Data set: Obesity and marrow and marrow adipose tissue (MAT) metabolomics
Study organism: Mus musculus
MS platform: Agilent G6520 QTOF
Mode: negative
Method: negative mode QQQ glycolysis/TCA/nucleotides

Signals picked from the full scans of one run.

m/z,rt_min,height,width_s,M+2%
491.271,22.76,4.1e2,6,-
332.919,22.76,3.8e2,14,-
260.916,22.76,3.6e2,10,-
346.878,22.77,8.3e2,57,-
477.265,22.77,4.9e2,23,-
475.840,22.77,4.8e2,13,-
279.233,22.77,4.3e2,25,-
419.212,22.77,3.7e2,12,-
259.921,22.79,4.7e2,28,-
490.805,22.79,4.2e2,12,-
418.228,22.79,3.9e2,12,-
197.041,22.81,3.8e2,11,-
330.920,22.82,7.4e2,39,-
490.278,22.82,6.8e2,12,-
505.286,22.82,4.5e2,18,-
395.871,22.86,6.0e2,18,-
348.876,22.86,5.8e2,28,-
343.992,22.86,5.7e2,11,-
164.835,22.86,5.0e2,45,-
289.912,22.87,6.4e2,10,-
367.890,22.87,4.5e2,14,-
176.045,22.87,3.9e2,6,-
513.296,22.89,6.2e2,39,-
426.023,22.89,6.0e2,10,-
504.290,22.89,5.6e2,11,-
517.282,22.89,4.3e2,28,-
294.887,22.91,7.0e2,10,-
198.956,22.91,6.7e2,7,-
136.936,22.92,5.0e2,51,-
398.865,22.94,5.3e2,25,-
327.020,22.94,4.2e2,5,-
276.931,22.94,3.8e2,14,-
456.831,22.96,4.7e2,30,-
290.904,22.97,7.3e2,13,-
398.859,22.99,5.1e2,10,-
339.035,23.00,5.3e2,7,-
199.804,23.00,3.4e2,9,-
270.902,23.02,5.2e2,6,-
155.947,23.02,3.6e2,22,-
289.910,23.05,7.9e2,58,-
504.300,23.05,7.9e2,9,-
281.249,23.05,7.5e2,43,-
501.268,23.05,7.0e2,12,-
505.278,23.05,4.6e2,25,-
353.861,23.05,4.4e2,17,-
444.864,23.05,4.3e2,12,-
418.229,23.05,3.9e2,7,-
532.320,23.05,3.9e2,9,-
446.229,23.07,4.2e2,10,-
475.842,23.09,5.2e2,10,-
348.876,23.09,5.2e2,10,-
284.265,23.09,4.7e2,13,-
176.045,23.09,4.4e2,7,-
309.100,23.10,6.0e2,23,-
472.251,23.10,4.9e2,8,-
209.934,23.12,6.7e2,51,-
515.289,23.12,5.4e2,18,-
470.257,23.12,4.9e2,27,-
490.802,23.12,3.6e2,10,-
440.874,23.15,5.1e2,46,-
367.884,23.15,3.7e2,7,-
339.033,23.17,3.8e2,9,-
260.917,23.20,5.4e2,15,-
456.828,23.22,6.1e2,9,-
195.810,23.22,5.3e2,17,-
442.867,23.24,8.3e2,36,-
505.288,23.24,4.2e2,10,-
309.102,23.25,5.7e2,5,-
490.281,23.25,4.3e2,9,-
268.903,23.29,7.9e2,12,-
284.269,23.29,3.7e2,9,-
490.808,23.29,3.6e2,7,-
332.915,23.30,4.1e2,5,-
268.901,23.32,8.0e2,60,-
504.300,23.34,5.1e2,14,-
276.932,23.34,4.6e2,17,-
155.946,23.35,6.5e2,12,-
348.874,23.35,4.9e2,28,-
313.906,23.35,4.7e2,18,-
279.232,23.35,4.2e2,8,-
501.272,23.37,4.4e2,7,-
464.267,23.37,4.2e2,17,-
515.281,23.39,5.6e2,5,-
256.237,23.39,5.1e2,36,-
332.919,23.39,4.8e2,14,-
530.322,23.42,5.9e2,31,-
259.922,23.42,5.1e2,16,-
176.045,23.42,4.2e2,9,-
475.844,23.42,3.5e2,11,-
290.907,23.44,6.3e2,27,-
276.929,23.45,4.6e2,16,-
260.921,23.47,5.3e2,8,-
372.865,23.49,5.3e2,17,-
195.811,23.49,4.9e2,6,-
505.287,23.49,4.8e2,28,-
130.993,23.49,4.7e2,8,-
501.266,23.50,5.5e2,28,-
444.247,23.52,4.1e2,12,-
475.847,23.52,3.6e2,8,-
290.911,23.54,5.1e2,6,-
505.279,23.54,3.9e2,9,-
515.284,23.55,6.4e2,20,-
259.921,23.59,6.5e2,22,-
490.284,23.59,4.7e2,41,-
473.264,23.59,4.6e2,33,-
279.235,23.59,3.6e2,7,-
257.925,23.60,6.8e2,18,-
276.935,23.60,4.1e2,16,-
462.271,23.67,7.8e2,29,-
290.906,23.67,5.8e2,30,-
475.840,23.67,4.4e2,14,-
270.896,23.67,4.1e2,8,-
470.260,23.67,3.6e2,10,-
456.833,23.68,6.8e2,46,-
195.808,23.68,4.5e2,13,-
313.910,23.68,4.3e2,15,-
473.846,23.70,4.1e2,15,-
198.954,23.72,7.7e2,18,-
462.267,23.72,6.2e2,8,-
257.929,23.72,6.0e2,7,-
578.815,23.73,3.5e2,8,-
444.865,23.77,4.8e2,45,-
176.046,23.77,4.7e2,12,-
446.240,23.77,4.3e2,14,-
346.884,23.78,6.5e2,9,-
395.870,23.78,5.9e2,48,-
529.292,23.78,4.7e2,27,-
470.253,23.78,4.0e2,8,-
367.886,23.82,5.6e2,23,-
284.272,23.82,5.4e2,6,-
348.875,23.83,3.7e2,6,-
490.803,23.85,6.0e2,80,-
530.322,23.85,5.1e2,51,-
380.906,23.85,3.7e2,9,-
518.853,23.85,3.4e2,26,-
281.249,23.87,6.2e2,19,-
418.233,23.87,3.8e2,11,-
276.938,23.88,3.5e2,6,-
348.881,23.90,4.8e2,8,-
372.871,23.93,5.9e2,34,-
476.844,23.93,3.6e2,6,-
444.241,23.95,6.8e2,43,-
314.905,23.95,6.2e2,12,-
578.820,23.95,5.1e2,29,-
259.924,23.97,5.9e2,17,-
214.916,23.97,3.7e2,13,-
281.249,23.98,6.9e2,15,-
313.906,23.98,5.6e2,15,-
256.237,23.98,5.2e2,17,-
505.284,23.98,4.5e2,6,-
501.269,24.00,4.9e2,16,-
268.898,24.02,5.9e2,9,-
332.918,24.03,4.1e2,16,-
473.269,24.05,4.7e2,26,-
270.899,24.05,4.7e2,7,-
268.905,24.08,8.2e2,7,-
395.867,24.08,7.9e2,14,-
367.888,24.10,6.1e2,29,-
594.773,24.10,4.3e2,11,-
456.836,24.13,7.2e2,14,-
284.267,24.13,5.4e2,8,-
313.914,24.13,5.3e2,6,-
515.285,24.13,5.3e2,18,-
476.845,24.17,3.9e2,7,-
214.913,24.18,3.5e2,9,-
276.933,24.20,5.1e2,12,-
294.890,24.22,8.6e2,34,-
235.921,24.23,4.1e2,12,-
398.865,24.25,7.4e2,43,-
327.017,24.25,4.1e2,4,-
155.948,24.26,5.5e2,6,-
535.811,24.26,4.9e2,35,-
395.868,24.28,7.4e2,13,-
197.807,24.28,6.4e2,22,-
281.250,24.30,8.7e2,29,-
470.257,24.30,5.5e2,20,-
505.280,24.30,4.8e2,20,-
444.870,24.30,3.8e2,17,-
536.810,24.31,3.8e2,11,-
290.907,24.33,8.2e2,54,-
504.305,24.33,4.1e2,9,-
260.916,24.35,3.7e2,8,-
535.806,24.36,4.8e2,8,-
191.020,24.38,5.0e2,14,-
550.774,24.38,3.8e2,9,-
198.955,24.40,7.7e2,46,-
281.246,24.40,6.3e2,17,-
476.839,24.40,3.9e2,7,-
155.947,24.41,6.5e2,18,-
456.833,24.41,5.7e2,11,-
235.924,24.45,4.6e2,9,-
371.874,24.50,6.7e2,9,-
156.945,24.50,6.1e2,17,-
578.823,24.50,5.1e2,27,-
433.299,24.51,7.2e2,13,-
504.298,24.51,5.3e2,6,-
535.811,24.51,5.0e2,10,-
284.266,24.60,3.7e2,9,-
289.909,24.61,8.0e2,63,-
313.909,24.61,7.1e2,31,-
444.868,24.61,5.9e2,11,-
270.903,24.61,3.6e2,10,-
395.872,24.63,7.8e2,19,-
488.287,24.63,7.6e2,38,-
256.237,24.63,5.9e2,45,-
367.888,24.63,5.1e2,23,-
490.278,24.63,4.5e2,13,-
456.835,24.65,7.4e2,21,-
209.935,24.65,6.4e2,57,-
407.282,24.65,6.1e2,36,-
440.874,24.65,5.6e2,99,-
476.843,24.65,4.4e2,20,-
268.900,24.66,6.4e2,18,-
501.269,24.66,5.0e2,39,-
331.918,24.66,4.6e2,7,-
291.089,24.70,4.9e2,10,-
176.047,24.73,4.4e2,22,-
473.845,24.73,4.1e2,4,-
279.234,24.73,3.6e2,11,-
517.280,24.73,3.5e2,8,-
313.907,24.75,6.8e2,16,-
260.920,24.75,6.4e2,32,-
191.019,24.75,5.2e2,7,-
462.273,24.76,8.6e2,7,-
276.931,24.76,6.0e2,117,-
325.021,24.78,6.3e2,13,-
488.285,24.85,7.4e2,10,-
456.829,24.86,7.3e2,12,-
209.933,24.86,7.0e2,42,-
475.845,24.86,5.9e2,88,-
504.298,24.86,4.8e2,7,-
477.264,24.86,4.3e2,37,-
284.269,24.88,4.1e2,12,-
197.806,24.88,4.1e2,22,-
291.089,24.93,5.8e2,7,-
578.816,24.94,5.1e2,24,-
515.288,24.94,4.8e2,21,-
327.017,24.94,4.0e2,7,-
155.948,24.96,6.4e2,7,-
462.269,24.96,6.3e2,20,-
198.954,24.98,8.6e2,29,-
259.922,24.98,7.6e2,85,-
444.865,24.98,6.6e2,17,-
156.945,24.98,4.8e2,22,-
130.991,24.98,3.9e2,5,-
536.809,24.99,4.9e2,45,-
367.884,24.99,4.4e2,6,-
293.891,25.08,8.1e2,5,-
371.870,25.09,8.6e2,45,-
155.946,25.09,4.9e2,30,-
470.257,25.09,3.8e2,20,-
353.860,25.09,3.7e2,6,-
291.087,25.13,4.9e2,26,-
407.283,25.14,4.9e2,10,-
398.865,25.16,8.5e2,59,-
433.296,25.16,5.9e2,27,-
290.905,25.21,6.8e2,39,-
594.780,25.21,5.5e2,41,-
515.279,25.21,4.2e2,10,-
313.908,25.23,7.7e2,24,-
281.248,25.23,7.5e2,13,-
444.245,25.23,5.8e2,22,-
430.836,25.24,8.2e2,70,-
367.889,25.24,5.3e2,23,-
332.916,25.24,5.2e2,41,-
515.289,25.24,4.2e2,12,-
348.875,25.24,4.0e2,7,-
462.272,25.31,6.0e2,15,-
284.269,25.31,4.9e2,13,-
233.059,25.31,4.1e2,7,-
500.836,25.31,3.5e2,10,-
456.834,25.33,7.0e2,35,-
444.862,25.33,5.3e2,13,-
260.918,25.33,4.4e2,9,-
156.945,25.36,5.6e2,28,-
313.904,25.43,6.1e2,8,-
235.922,25.43,3.8e2,10,-
314.908,25.44,7.7e2,12,-
503.278,25.44,6.2e2,18,-
444.239,25.44,4.6e2,10,-
536.806,25.44,4.4e2,8,-
281.253,25.46,6.4e2,13,-
353.858,25.46,5.0e2,32,-
490.803,25.48,5.8e2,32,-
550.765,25.49,5.7e2,24,-
475.841,25.56,6.9e2,36,-
260.920,25.61,4.9e2,25,-
536.813,25.61,4.2e2,20,-
325.019,25.62,7.4e2,54,-
476.842,25.64,5.4e2,38,-
191.019,25.64,4.8e2,15,-
444.865,25.64,4.7e2,38,-
518.849,25.64,4.1e2,8,-
488.286,25.64,4.1e2,17,-
463.267,25.66,7.2e2,41,-
235.923,25.67,3.9e2,5,-
256.237,25.69,4.3e2,38,-
473.846,25.71,4.4e2,55,-
535.809,25.72,6.8e2,52,-
281.249,25.72,5.8e2,22,-
367.886,25.72,3.8e2,16,-
155.947,25.79,7.3e2,63,-
503.281,25.79,6.6e2,7,-
504.300,25.79,4.2e2,16,-
313.909,25.81,6.8e2,22,-
291.084,25.81,6.3e2,15,-
284.269,25.81,5.3e2,19,-
444.239,25.81,4.5e2,25,-
439.876,25.81,3.6e2,8,-
638.787,25.82,4.2e2,16,-
253.021,25.82,4.2e2,9,-
533.812,25.86,4.0e2,21,-
500.835,25.86,3.6e2,8,-
398.864,25.87,8.7e2,43,-
550.771,25.89,6.6e2,23,-
535.811,25.89,6.0e2,18,-
433.297,25.89,5.5e2,15,-
191.020,25.89,5.4e2,14,-
346.876,25.89,5.2e2,13,-
501.266,25.89,4.0e2,16,-
515.284,25.89,3.7e2,12,-
536.806,25.91,5.8e2,19,-
176.045,25.91,5.0e2,24,-
518.856,25.91,3.5e2,12,-
136.936,25.97,6.1e2,54,-
456.831,25.99,8.1e2,35,-
313.907,25.99,6.8e2,18,-
233.063,25.99,4.6e2,6,-
433.296,25.99,4.4e2,17,-
332.919,25.99,4.2e2,5,-
470.254,25.99,4.2e2,14,-
197.808,25.99,4.1e2,14,-
413.827,26.01,5.3e2,33,-
440.873,26.04,6.5e2,83,-
346.878,26.04,6.0e2,22,-
475.847,26.06,4.9e2,14,-
367.887,26.07,5.1e2,14,-
457.831,26.07,4.0e2,30,-
235.924,26.07,3.6e2,5,-
214.914,26.07,3.5e2,12,-
257.926,26.09,8.4e2,21,-
176.044,26.11,6.2e2,9,-
462.267,26.11,5.0e2,21,-
291.086,26.20,5.8e2,9,-
332.921,26.20,4.5e2,6,-
490.803,26.24,7.0e2,23,-
578.818,26.24,5.9e2,62,-
470.262,26.24,3.9e2,8,-
290.906,26.25,7.8e2,28,-
476.844,26.25,5.3e2,14,-
430.836,26.27,8.0e2,55,-
475.844,26.27,6.3e2,30,-
156.945,26.27,5.9e2,36,-
550.767,26.27,5.8e2,11,-
536.808,26.29,5.7e2,9,-
325.017,26.30,6.6e2,23,-
313.909,26.32,6.3e2,27,-
473.848,26.34,3.9e2,18,-
594.774,26.35,5.2e2,47,-
354.858,26.37,4.3e2,24,-
515.285,26.37,3.6e2,8,-
209.935,26.39,7.5e2,26,-
259.921,26.39,7.3e2,30,-
233.057,26.39,5.5e2,14,-
513.298,26.39,4.2e2,15,-
444.868,26.40,6.4e2,27,-
486.248,26.40,3.9e2,8,-
476.844,26.44,5.8e2,9,-
260.919,26.45,5.1e2,24,-
290.907,26.49,5.0e2,11,-
365.887,26.50,8.4e2,12,-
314.903,26.50,5.5e2,4,-
197.810,26.55,4.4e2,14,-
332.917,26.57,5.6e2,36,-
156.945,26.57,5.0e2,10,-
529.294,26.57,4.6e2,13,-
260.918,26.59,4.1e2,9,-
367.884,26.60,5.4e2,9,-
259.918,26.64,6.8e2,4,-
94.981,26.64,4.5e2,14,-
490.805,26.65,5.3e2,6,-
327.017,26.67,4.1e2,8,-
517.278,26.69,5.9e2,8,-
502.270,26.69,5.0e2,5,-
476.846,26.69,4.1e2,7,-
257.929,26.70,6.6e2,10,-
367.890,26.72,4.5e2,5,-
490.799,26.72,4.5e2,11,-
353.857,26.72,4.4e2,5,-
501.266,26.74,8.3e2,8,-
529.290,26.75,7.2e2,10,-
346.877,26.75,6.2e2,22,-
513.302,26.75,6.2e2,15,-
259.924,26.75,5.1e2,47,-
257.924,26.77,5.7e2,7,-
367.886,26.77,4.8e2,12,-
94.981,26.79,7.0e2,9,-
475.840,26.79,5.4e2,6,-
440.872,26.80,5.3e2,21,-
313.910,26.80,4.8e2,27,-
